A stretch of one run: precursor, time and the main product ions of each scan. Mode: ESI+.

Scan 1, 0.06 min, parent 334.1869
```text
- 317.2198;100
- 316.1650;31
- 299.1053;31
- 291.2004;6
- 290.1656;6
- 276.0228;7
- 275.0964;7
- 274.1448;7
- 271.0109;7
- 267.1447;6
- 257.0786;11
- 243.0594;8
- 241.1522;7
- 229.1821;6
- 225.1032;6
- 204.0864;8
- 186.9555;8
- 183.2267;7
- 173.1087;7
- 171.0951;46
- 169.1180;37
- 167.1768;25
- 157.0726;13
- 155.0942;6
- 149.0318;24
- 141.1328;11
- 131.0768;8
- 125.0621;7
- 123.0286;21
- 115.0510;34
- 113.0408;40
- 111.0836;14
- 109.0915;26
- 101.0524;43
- 99.0870;22
- 97.0363;45
```

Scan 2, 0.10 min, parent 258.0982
```text
- 241.1181;100
- 240.0852;26
- 222.8991;8
- 215.0198;3
- 214.1627;6
- 213.0831;4
- 181.0815;3
```

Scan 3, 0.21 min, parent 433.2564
```text
- 416.2602;98
- 415.1637;100
- 403.1270;6
- 401.0187;8
- 398.3479;10
- 397.1486;9
- 388.9869;19
- 387.3213;11
- 382.3378;7
- 375.1837;17
- 373.0557;29
- 371.1573;10
- 361.0463;6
- 359.1710;15
- 354.9370;7
- 349.1608;10
- 347.9539;7
- 345.0600;27
- 335.0425;12
- 330.9704;10
- 329.0684;12
- 323.0506;17
- 321.0198;33
- 319.0911;9
- 313.2455;8
- 297.0811;8
- 289.2857;12
- 275.1706;21
- 271.1251;7
- 269.2685;6
- 263.0937;6
- 253.2479;7
- 191.1550;8
- 141.1687;17
- 123.0800;7
- 99.0768;8
```

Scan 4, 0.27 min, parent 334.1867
```text
- 317.1384;100
- 316.1187;39
- 299.1071;21
- 298.2701;5
- 290.2094;4
- 289.1233;6
- 275.0939;5
- 274.1598;5
- 271.0873;13
- 267.2006;9
- 257.1026;13
- 248.9818;4
- 247.2448;5
- 229.1629;6
- 204.1508;13
- 187.0452;14
- 173.1217;8
- 171.0783;42
- 169.1214;31
- 167.1432;29
- 165.0928;9
- 157.0539;15
- 155.1304;7
- 153.1427;10
- 149.1363;25
- 141.0562;7
- 139.1339;7
- 131.1333;7
- 127.0968;4
- 125.1445;7
- 115.1575;32
- 113.0483;45
- 111.0319;19
- 101.0327;35
- 99.1140;25
- 97.0413;43
```

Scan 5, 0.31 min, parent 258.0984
```text
- 241.1299;100
- 240.0935;24
- 225.9934;3
- 223.2002;15
- 216.0050;5
- 214.0666;5
- 213.1878;9
- 198.2187;4
- 195.0692;3
- 144.1006;3
```

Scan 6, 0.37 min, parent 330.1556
```text
- 313.1153;100
- 312.1627;24
- 311.1292;3
- 302.2218;3
- 295.2404;16
- 286.9587;4
- 285.2830;4
- 272.2639;3
- 271.0412;4
- 270.1944;8
- 267.2213;10
- 253.1731;9
- 248.0563;3
- 207.1423;7
- 186.1136;6
- 169.1669;4
- 145.1362;4
- 111.1211;3
```

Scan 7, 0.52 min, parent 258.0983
```text
- 241.0954;100
- 240.2051;19
- 223.1385;15
- 222.2221;4
- 212.2593;4
- 200.2091;6
- 137.1710;4
```

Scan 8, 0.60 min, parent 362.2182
```text
- 345.1156;100
- 344.0937;12
- 327.2080;16
- 319.2311;7
- 318.2252;4
- 317.2240;6
- 305.1758;3
- 303.0510;7
- 302.1804;8
- 299.0709;5
- 295.1588;5
- 291.0807;4
- 285.2012;12
- 277.0890;3
- 274.2399;3
- 232.1996;6
- 215.1122;4
- 181.1658;5
- 179.1237;4
- 156.9507;6
- 141.1532;5
- 131.1375;3
- 123.1396;6
- 115.0729;5
- 113.1000;7
- 111.0572;4
- 101.1308;7
- 97.1111;14
- 85.1068;4
```

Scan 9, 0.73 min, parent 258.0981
```text
- 241.1735;100
- 240.1915;21
- 223.1850;6
- 213.1708;5
- 212.0834;4
- 198.0165;6
```

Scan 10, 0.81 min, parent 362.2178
```text
- 345.0055;100
- 327.2650;11
- 320.9981;4
- 319.1303;5
- 317.2624;4
- 303.1864;5
- 302.1903;7
- 299.1346;5
- 295.2362;4
- 288.1314;4
- 285.1682;8
- 275.1106;3
- 274.0612;3
- 232.1447;3
- 169.0400;3
- 157.1549;9
- 123.0337;9
- 115.1548;4
- 113.1195;9
- 111.1489;5
- 101.1408;5
- 99.0672;6
```

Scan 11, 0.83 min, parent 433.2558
```text
- 416.2021;70
- 415.2093;100
- 401.1663;7
- 398.1875;10
- 397.2275;10
- 389.2388;11
- 387.2235;6
- 385.2842;7
- 375.0758;17
- 373.0661;19
- 371.1904;8
- 370.1629;9
- 369.3724;6
- 360.9637;6
- 359.1200;10
- 345.2188;12
- 335.1032;7
- 327.3808;6
- 322.9916;26
- 320.9210;38
- 313.1972;14
- 307.1676;10
- 305.2385;10
- 303.2303;16
- 289.1779;7
- 281.2045;8
- 275.0672;16
- 255.2540;12
- 211.0128;10
- 209.1053;9
- 197.1103;7
- 167.2074;7
- 141.1399;11
- 127.1396;7
- 99.1071;7
- 85.1183;8
```

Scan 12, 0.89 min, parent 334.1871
```text
- 317.1035;100
- 316.1556;20
- 307.1364;5
- 299.0823;28
- 289.1865;8
- 275.1071;8
- 274.1553;14
- 271.0439;5
- 267.2473;7
- 257.1654;15
- 256.2732;5
- 249.0710;10
- 229.0954;6
- 204.2089;6
- 187.0523;7
- 181.1322;6
- 171.1040;33
- 169.0219;27
- 167.0013;13
- 165.1722;5
- 157.0524;21
- 155.1328;7
- 149.0246;21
- 141.0944;15
- 139.1785;6
- 131.1172;7
- 125.0486;8
- 123.0355;15
- 114.9779;26
- 113.1446;29
- 111.1268;13
- 109.1291;12
- 101.0552;31
- 99.0891;20
- 97.0309;37
- 95.1310;10
```

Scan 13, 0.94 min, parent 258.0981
```text
- 241.1161;100
- 240.0592;9
- 234.8762;3
- 223.1692;6
- 215.1577;3
- 213.1941;4
- 198.1331;6
- 129.1141;3
```

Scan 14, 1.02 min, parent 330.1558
```text
- 313.1677;100
- 312.1838;26
- 299.2539;5
- 295.1684;21
- 294.2498;5
- 287.0466;4
- 286.0843;3
- 285.2049;8
- 272.0734;5
- 270.1313;13
- 267.2320;16
- 256.2628;5
- 255.1006;5
- 254.0580;4
- 253.1631;14
- 252.1693;5
- 245.0002;11
- 229.8546;3
- 207.1552;18
- 186.1442;11
- 183.0936;4
- 169.2149;6
- 145.1892;10
```

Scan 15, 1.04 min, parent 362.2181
```text
- 345.1826;100
- 344.3600;22
- 343.3405;3
- 327.1438;20
- 318.9710;7
- 318.1519;4
- 317.1992;7
- 303.0815;4
- 302.2545;10
- 299.0293;8
- 285.0847;7
- 277.1741;4
- 267.1952;3
- 232.2168;5
- 169.1371;3
- 157.1758;9
- 123.1568;9
- 115.0846;5
- 113.0974;9
- 99.0354;10
- 97.0802;9
```

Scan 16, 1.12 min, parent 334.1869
```text
- 317.1339;100
- 316.3039;41
- 298.8986;24
- 289.9195;5
- 277.0217;5
- 275.1536;8
- 274.2990;5
- 271.0315;19
- 267.2953;10
- 256.9515;12
- 247.0829;6
- 239.2263;6
- 229.2050;7
- 225.1964;10
- 204.0186;17
- 187.0970;8
- 181.0923;5
- 171.1064;36
- 169.0538;35
- 167.1327;20
- 163.1389;6
- 157.0639;14
- 155.0633;8
- 149.0967;38
- 141.0311;22
- 139.0768;7
- 131.0577;10
- 123.0534;14
- 115.0964;31
- 113.0621;31
- 111.0988;18
- 109.1074;20
- 101.1217;36
- 99.0460;19
- 96.9870;26
- 95.0856;8
```

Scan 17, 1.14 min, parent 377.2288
```text
- 360.8567;3
- 360.2308;20
- 359.3004;100
- 349.3232;8
- 342.3059;7
- 333.1369;10
- 331.2420;7
- 329.3724;3
- 321.3295;4
- 319.2544;11
- 317.0842;29
- 316.0903;3
- 315.0231;4
- 307.3237;3
- 305.0083;5
- 303.3163;10
- 301.1423;7
- 289.2421;18
- 273.2076;5
- 271.1512;5
- 251.1234;3
- 233.0957;5
- 231.1647;4
- 221.1931;4
- 195.2235;5
- 177.1775;8
- 161.0272;6
- 158.1973;7
- 153.1976;4
- 79.0474;3
```

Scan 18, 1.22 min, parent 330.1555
```text
- 313.1915;100
- 312.0611;34
- 295.1172;13
- 294.2048;5
- 288.9509;4
- 285.1466;8
- 284.2009;3
- 272.0976;5
- 271.0117;4
- 270.0292;8
- 267.0997;5
- 258.0867;6
- 256.2723;4
- 253.1051;11
- 244.8213;3
- 241.9989;5
- 238.2268;4
- 209.1161;6
- 207.2265;9
- 198.1043;6
- 186.0974;8
- 181.1355;3
- 169.0749;11
- 145.1443;4
```

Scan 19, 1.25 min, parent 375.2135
```text
- 359.1185;9
- 358.2107;61
- 357.1755;100
- 348.0746;5
- 340.2057;23
- 339.0293;5
- 333.0677;16
- 330.9823;26
- 329.0863;7
- 327.0057;5
- 319.1162;20
- 317.6673;4
- 316.9715;23
- 315.1022;39
- 312.6653;7
- 303.1086;5
- 300.2547;5
- 298.2637;6
- 295.2108;5
- 292.9684;10
- 291.0944;10
- 288.9835;6
- 287.0927;14
- 285.0039;5
- 284.1617;4
- 281.2719;7
- 277.2036;6
- 271.1286;9
- 270.2841;6
- 265.2122;9
- 256.2988;5
- 239.2471;6
- 229.1443;4
- 213.2730;7
- 180.9074;4
- 163.1582;7
```

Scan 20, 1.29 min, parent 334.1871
```text
- 317.1216;100
- 316.2027;40
- 299.2083;21
- 291.1773;6
- 285.0176;5
- 274.1512;7
- 267.3049;5
- 261.9567;5
- 256.9982;14
- 248.9368;7
- 231.0406;5
- 205.1351;4
- 204.1705;8
- 187.0939;5
- 183.0515;6
- 172.9561;4
- 171.0606;37
- 169.1399;21
- 167.0830;16
- 165.0765;4
- 156.9608;22
- 155.1318;11
- 149.0917;25
- 141.1205;12
- 139.1124;9
- 137.1570;4
- 131.0050;12
- 123.1159;15
- 115.0843;24
- 113.0796;23
- 110.9963;13
- 109.1237;24
- 101.0750;39
- 99.0676;15
- 97.1218;30
- 95.1256;4
```

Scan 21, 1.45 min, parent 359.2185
```text
- 343.2029;6
- 342.2368;40
- 341.1419;100
- 327.1958;8
- 324.2117;6
- 323.1721;10
- 315.0358;35
- 313.2849;17
- 311.2032;7
- 300.8684;28
- 298.9628;51
- 297.0886;8
- 295.2850;5
- 287.1395;9
- 285.0984;10
- 273.1271;6
- 271.0533;30
- 255.2212;9
- 247.1018;7
- 243.1408;11
- 240.1404;8
- 239.2805;10
- 233.2047;7
- 230.8644;6
- 229.0681;12
- 227.1021;9
- 219.1743;5
- 213.1475;18
- 211.1069;12
- 197.1069;15
- 191.2017;5
- 181.0141;5
- 171.1720;6
- 169.0434;16
- 116.1456;7
- 111.1250;6
```

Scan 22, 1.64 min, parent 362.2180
```text
- 345.1148;100
- 344.1696;19
- 334.2423;3
- 327.1916;16
- 320.9583;3
- 318.1320;5
- 317.3077;5
- 303.1235;6
- 302.0762;14
- 299.0374;6
- 295.1457;4
- 285.0820;4
- 277.1862;4
- 275.2551;3
- 274.2984;3
- 254.8033;5
- 232.2414;3
- 215.0874;4
- 179.1288;3
- 157.0590;11
- 123.0681;9
- 113.0209;10
- 111.1226;4
- 109.1174;4
- 101.1387;10
- 99.0852;14
- 95.0893;3
```

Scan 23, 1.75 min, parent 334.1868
```text
- 317.1238;100
- 316.0973;44
- 299.1402;35
- 298.1852;6
- 291.2072;6
- 289.1772;6
- 274.1458;14
- 271.1829;7
- 267.1463;8
- 257.2131;15
- 249.2563;5
- 243.1638;12
- 229.1422;7
- 225.1122;11
- 183.2119;9
- 173.1072;6
- 171.0969;44
- 169.1034;34
- 167.0465;23
- 157.0560;14
- 155.1119;7
- 153.1553;6
- 149.0722;21
- 141.1383;16
- 139.0739;7
- 131.1152;6
- 127.1001;11
- 123.1384;15
- 115.0252;28
- 113.1292;29
- 111.0005;18
- 109.1283;26
- 101.0647;33
- 99.0469;28
- 95.0734;6
- 81.0435;6
```

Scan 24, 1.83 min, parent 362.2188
```text
- 345.1635;100
- 344.2190;18
- 327.2850;17
- 325.9683;6
- 319.2813;5
- 317.1342;11
- 305.0992;6
- 303.2154;6
- 302.2512;12
- 299.2891;5
- 289.2158;4
- 287.1287;4
- 285.1298;3
- 280.9174;5
- 277.0089;6
- 272.1507;3
- 247.1016;4
- 218.9871;4
- 215.1758;5
- 209.1362;3
- 201.1263;6
- 181.1625;3
- 157.0430;8
- 141.0958;5
- 139.1202;4
- 123.1191;8
- 113.0891;10
- 111.1006;9
- 109.1138;5
- 99.0480;16
- 97.0603;11
```

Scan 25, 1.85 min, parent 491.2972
```text
- 489.3418;26
- 464.7993;36
- 461.5567;30
- 454.3259;26
- 435.1274;62
- 371.1638;100
- 357.1470;39
- 320.8212;31
- 266.2609;26
- 266.2444;25
- 197.0772;33
- 189.7955;32
- 116.0137;29
- 97.0658;36
```

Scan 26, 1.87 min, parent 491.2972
```text
- 475.1968;7
- 474.2175;49
- 473.1823;100
- 472.2863;9
- 456.3177;14
- 455.1674;6
- 448.9772;7
- 446.9151;16
- 435.1413;9
- 433.1289;46
- 432.1093;9
- 431.1039;35
- 428.9196;14
- 422.1317;6
- 419.3038;7
- 417.3996;9
- 416.2766;6
- 415.1919;7
- 407.1360;6
- 403.3089;17
- 393.0994;11
- 391.3555;7
- 371.2106;25
- 361.1469;12
- 341.1102;6
- 336.2505;6
- 335.2400;5
- 329.1255;8
- 305.1837;9
- 301.2243;6
- 285.2136;9
- 269.1492;5
- 231.1489;6
- 213.0999;6
- 212.1671;5
- 181.0021;5
```

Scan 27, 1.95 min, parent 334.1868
```text
- 317.1301;100
- 316.2440;33
- 299.0038;22
- 291.1103;6
- 289.1222;7
- 275.2112;5
- 274.0118;6
- 271.1223;7
- 267.1291;7
- 259.0951;6
- 257.2020;7
- 249.0463;6
- 229.2156;7
- 204.2256;10
- 187.2031;6
- 183.2323;10
- 173.1862;6
- 171.1132;33
- 169.0783;25
- 167.0406;17
- 165.0952;6
- 157.1084;15
- 155.1778;12
- 153.1362;6
- 149.1111;19
- 143.1232;8
- 141.0554;11
- 139.0701;5
- 131.0783;8
- 123.0376;13
- 115.0506;28
- 113.0116;28
- 111.1386;15
- 109.1462;20
- 101.0512;29
- 99.0369;17
```

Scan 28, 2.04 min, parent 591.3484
```text
- 279.1449;3
- 235.1185;12
- 207.1236;10
- 191.0921;9
- 177.1128;9
- 175.0973;6
- 163.0972;8
- 147.1022;4
- 147.0658;22
- 133.0864;24
- 131.0708;9
- 121.0863;3
- 103.0754;7
- 103.0391;100
```

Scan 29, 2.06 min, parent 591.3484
```text
- 591.3489;6
- 585.3766;4
- 582.9393;100
- 579.9661;4
- 578.9676;4
- 574.1037;6
- 573.1211;4
- 559.9311;20
- 531.6847;6
- 367.2141;3
- 324.6838;4
- 323.1559;4
- 279.0376;3
- 235.0952;6
```

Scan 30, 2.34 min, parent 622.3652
```text
- 613.5255;48
- 605.3073;100
- 587.3121;17
```

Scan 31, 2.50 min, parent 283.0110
```text
- 265.1872;15
- 239.1078;15
- 221.2262;8
- 195.0977;22
- 177.0710;100
- 133.0591;99
- 89.0695;59
```

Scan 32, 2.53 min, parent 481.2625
```text
- 475.0197;14
- 473.2744;18
- 472.5250;100
- 469.5171;4
- 459.9236;8
- 458.9589;5
- 436.9680;5
- 295.7448;6
- 273.8665;6
- 251.7629;8
- 229.8070;5
- 221.2617;4
- 207.8271;4
- 177.1770;3
- 133.0873;4
```

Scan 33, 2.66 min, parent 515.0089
```text
- 268.9995;49
- 186.9960;100
- 104.9925;33
```

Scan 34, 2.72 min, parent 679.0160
```text
- 268.9993;100
- 186.9959;47
- 104.9923;11
```

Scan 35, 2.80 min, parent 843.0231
```text
- 834.6257;4
- 833.8761;4
- 826.2853;6
- 825.3758;16
- 812.7880;3
- 760.9384;54
- 678.9186;100
- 596.9657;5
- 514.9277;17
```

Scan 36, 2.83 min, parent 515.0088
```text
- 268.9992;45
- 186.9960;100
- 133.0865;6
- 128.9538;6
- 104.9924;34
- 103.0391;7
```

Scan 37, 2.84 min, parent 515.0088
```text
- 506.8724;10
- 506.0320;15
- 498.3720;4
- 497.4648;13
- 443.9131;5
- 432.9823;100
- 431.9541;4
- 385.1471;10
- 350.9603;10
- 269.0068;3
```

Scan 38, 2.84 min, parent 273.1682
```text
- 273.1704;100
- 256.2299;2
- 255.2790;10
- 245.2167;1
- 241.1715;2
- 231.1730;1
- 213.1224;1
- 209.1435;1
- 203.1732;1
- 199.1340;1
- 198.2447;1
- 191.0013;2
- 189.1305;1
- 187.2232;1
- 185.2125;1
- 161.1159;1
- 159.8271;1
- 133.0396;13
```

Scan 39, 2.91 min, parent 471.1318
```text
- 464.7663;7
- 462.8108;38
- 462.0305;45
- 459.4274;5
- 454.2965;25
- 453.2411;100
- 439.3318;6
- 436.4250;5
- 435.3487;6
- 428.2677;6
- 427.3065;5
- 424.3341;4
- 414.9462;5
- 413.2381;6
- 411.2148;8
- 407.3945;4
- 406.7015;5
- 404.7216;5
- 399.7513;26
- 397.2702;6
- 383.2314;9
- 381.3938;4
- 370.8033;7
- 363.1132;4
- 356.3203;6
- 342.1522;5
- 341.1971;31
- 339.1458;6
- 295.2047;5
- 283.2252;4
- 208.8719;5
- 197.2299;3
```

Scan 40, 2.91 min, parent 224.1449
```text
- 207.1180;32
- 206.1118;100
- 205.1057;36
- 165.1075;11
- 165.0553;4
- 164.1234;9
- 164.1011;35
- 163.1174;5
- 163.0949;12
- 137.1126;6
- 136.1062;3
```

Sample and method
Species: Homo sapiens
Acquired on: LTQ Velos ETD
Preparation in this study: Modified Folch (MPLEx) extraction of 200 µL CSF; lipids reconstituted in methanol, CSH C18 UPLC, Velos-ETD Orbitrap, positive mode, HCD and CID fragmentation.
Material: cerebrospinal fluid
Clinical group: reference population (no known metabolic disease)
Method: lipidomics LC-MS/MS positive mode
Data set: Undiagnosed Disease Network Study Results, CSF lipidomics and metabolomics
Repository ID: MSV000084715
